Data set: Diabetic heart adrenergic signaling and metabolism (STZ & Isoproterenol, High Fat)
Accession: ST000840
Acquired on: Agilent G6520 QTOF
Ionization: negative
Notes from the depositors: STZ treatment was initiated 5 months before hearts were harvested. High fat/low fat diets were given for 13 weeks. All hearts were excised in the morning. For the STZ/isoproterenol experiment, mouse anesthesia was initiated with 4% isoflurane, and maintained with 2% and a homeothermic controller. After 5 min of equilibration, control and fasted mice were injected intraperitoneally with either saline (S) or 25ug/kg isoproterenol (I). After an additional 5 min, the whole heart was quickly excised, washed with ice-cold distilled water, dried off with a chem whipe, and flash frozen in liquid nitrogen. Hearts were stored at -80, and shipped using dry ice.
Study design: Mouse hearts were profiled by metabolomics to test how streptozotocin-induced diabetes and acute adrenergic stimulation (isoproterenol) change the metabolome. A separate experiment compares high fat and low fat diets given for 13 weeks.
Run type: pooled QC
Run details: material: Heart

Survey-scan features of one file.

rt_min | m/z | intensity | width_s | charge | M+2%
3.04 | 476.262 | 6.4e4 | 12 | 1 | -
3.04 | 841.476 | 4.8e3 | 11 | 1 | -
3.06 | 478.277 | 1.1e5 | 13 | 1 | -
3.06 | 436.268 | 6.4e4 | 13 | 1 | 5
3.06 | 293.168 | 3.5e4 | 8 | 1 | 7
3.06 | 405.141 | 6.3e3 | 67 | - | -
3.06 | 867.488 | 5.4e3 | 13 | 1 | -
3.06 | 536.231 | 5.1e3 | 15 | 1 | -
3.08 | 465.290 | 5.8e4 | 9 | 1 | 13
3.09 | 353.190 | 8.3e3 | 9 | 1 | -
3.09 | 207.060 | 5.6e3 | 86 | - | -
3.11 | 452.263 | 9.0e4 | 14 | 1 | 4
3.11 | 980.990 | 2.8e4 | 90 | - | -
3.11 | 817.477 | 2.6e4 | 12 | 1 | -
3.11 | 309.163 | 8.8e3 | 8 | 1 | -
3.13 | 279.152 | 8.0e3 | 9 | 1 | -
3.14 | 349.192 | 7.9e3 | 9 | 1 | 10
3.16 | 480.293 | 2.2e5 | 17 | 1 | 5
3.16 | 464.298 | 3.3e4 | 18 | - | -
3.18 | 339.187 | 4.3e4 | 11 | 1 | 8
3.18 | 134.040 | 1.6e4 | 45 | 1 | -
3.18 | 538.248 | 1.0e4 | 18 | 1 | 48
3.19 | 265.137 | 6.4e4 | 8 | 1 | 6
3.19 | 283.252 | 1.2e4 | 29 | 1 | -
3.21 | 287.149 | 5.2e3 | 41 | - | -
3.24 | 793.492 | 8.7e3 | 15 | 1 | -
3.26 | 325.172 | 2.0e5 | 10 | 1 | 6
3.26 | 207.129 | 1.2e4 | 10 | 1 | -
3.26 | 239.057 | 5.9e3 | 8 | 1 | -
3.33 | 183.004 | 8.0e3 | 16 | - | -
3.34 | 311.157 | 2.2e5 | 10 | 1 | 6
3.34 | 769.478 | 3.2e4 | 17 | 1 | -
3.38 | 819.491 | 1.1e4 | 25 | 1 | -
3.38 | 604.441 | 5.5e3 | 18 | 1 | -
3.39 | 390.254 | 2.2e4 | 12 | 1 | 10
3.44 | 297.141 | 7.7e4 | 11 | 1 | 7
3.44 | 407.280 | 1.0e4 | 12 | 1 | -
3.46 | 388.237 | 1.3e4 | 12 | 1 | -
3.46 | 275.157 | 5.3e3 | 14 | 1 | 17
3.47 | 795.493 | 6.5e3 | 23 | 1 | -
3.51 | 386.223 | 2.2e4 | 13 | 1 | -
3.52 | 362.223 | 1.0e4 | 14 | - | -
3.52 | 618.456 | 5.8e3 | 21 | 1 | -
3.56 | 157.029 | 6.9e3 | 28 | - | -
3.62 | 355.251 | 7.0e4 | 13 | 1 | -
3.62 | 357.266 | 5.2e4 | 14 | 1 | -
3.66 | 359.281 | 1.4e4 | 14 | 1 | -
3.71 | 363.197 | 2.7e4 | 18 | - | -
3.71 | 771.493 | 2.4e4 | 29 | 1 | -
3.71 | 365.203 | 1.4e4 | 19 | 1 | -
3.72 | 333.265 | 6.3e4 | 16 | 1 | -
3.74 | 327.221 | 3.8e6 | 15 | 1 | -
3.74 | 331.251 | 5.6e5 | 15 | 1 | -
3.74 | 507.279 | 4.2e4 | 15 | 1 | -
3.74 | 367.215 | 5.3e3 | 21 | 1 | -
3.76 | 329.236 | 1.5e6 | 17 | 1 | -
3.77 | 335.282 | 1.7e4 | 17 | - | -
3.77 | 509.293 | 1.4e4 | 17 | - | -
3.77 | 325.204 | 8.1e3 | 16 | 1 | -
3.77 | 364.201 | 7.0e3 | 19 | - | -
3.77 | 385.181 | 6.8e3 | 13 | - | -
3.79 | 130.081 | 1.1e5 | 37 | 1 | 1
3.84 | 1156.759 | 7.5e3 | 13 | 1 | 71
3.84 | 317.234 | 4.8e3 | 15 | - | -
3.86 | 310.139 | 5.7e3 | 48 | - | -
3.89 | 303.221 | 2.0e6 | 17 | 1 | -
3.89 | 305.237 | 6.1e5 | 17 | 1 | -
3.89 | 309.268 | 5.0e5 | 16 | 1 | -
3.89 | 307.252 | 3.3e5 | 16 | 1 | -
3.89 | 323.283 | 7.7e3 | 17 | 1 | -
3.89 | 777.484 | 5.0e3 | 29 | - | -
3.91 | 483.279 | 2.0e4 | 17 | 1 | -
3.91 | 315.219 | 9.4e3 | 16 | - | -
3.92 | 295.252 | 3.8e4 | 19 | 1 | -
3.92 | 259.232 | 5.7e3 | 16 | 1 | -
3.92 | 341.200 | 4.9e3 | 22 | 1 | -
3.94 | 337.298 | 5.6e4 | 18 | 1 | 5
3.94 | 198.998 | 6.4e3 | 11 | - | -
3.96 | 339.195 | 9.2e3 | 20 | 1 | -
3.96 | 1132.760 | 8.4e3 | 14 | 1 | 57
3.97 | 301.206 | 1.8e5 | 17 | 1 | -
3.97 | 769.477 | 1.5e4 | 35 | 1 | -
3.97 | 293.237 | 9.2e3 | 15 | - | -
3.99 | 864.506 | 4.0e4 | 38 | 1 | 46
3.99 | 297.267 | 2.0e4 | 16 | - | -
3.99 | 462.299 | 6.0e3 | 17 | - | -
4.01 | 377.221 | 7.1e3 | 19 | 1 | -
4.02 | 281.238 | 6.4e6 | 19 | 1 | -
4.02 | 311.282 | 3.8e4 | 22 | - | -
4.05 | 283.253 | 1.5e6 | 18 | 1 | 2
4.05 | 1110.775 | 3.9e4 | 15 | 1 | -
4.05 | 461.295 | 2.1e4 | 17 | - | -
4.05 | 794.494 | 6.6e3 | 18 | - | -
4.07 | 312.286 | 8.7e3 | 19 | - | -
4.07 | 583.451 | 7.8e3 | 14 | 1 | -
4.07 | 366.096 | 7.0e3 | 75 | - | -
4.07 | 298.270 | 4.9e3 | 16 | - | -
4.09 | 793.501 | 1.5e4 | 22 | - | -
4.10 | 279.223 | 1.1e7 | 17 | 1 | -
4.10 | 790.515 | 2.7e5 | 37 | 1 | 14
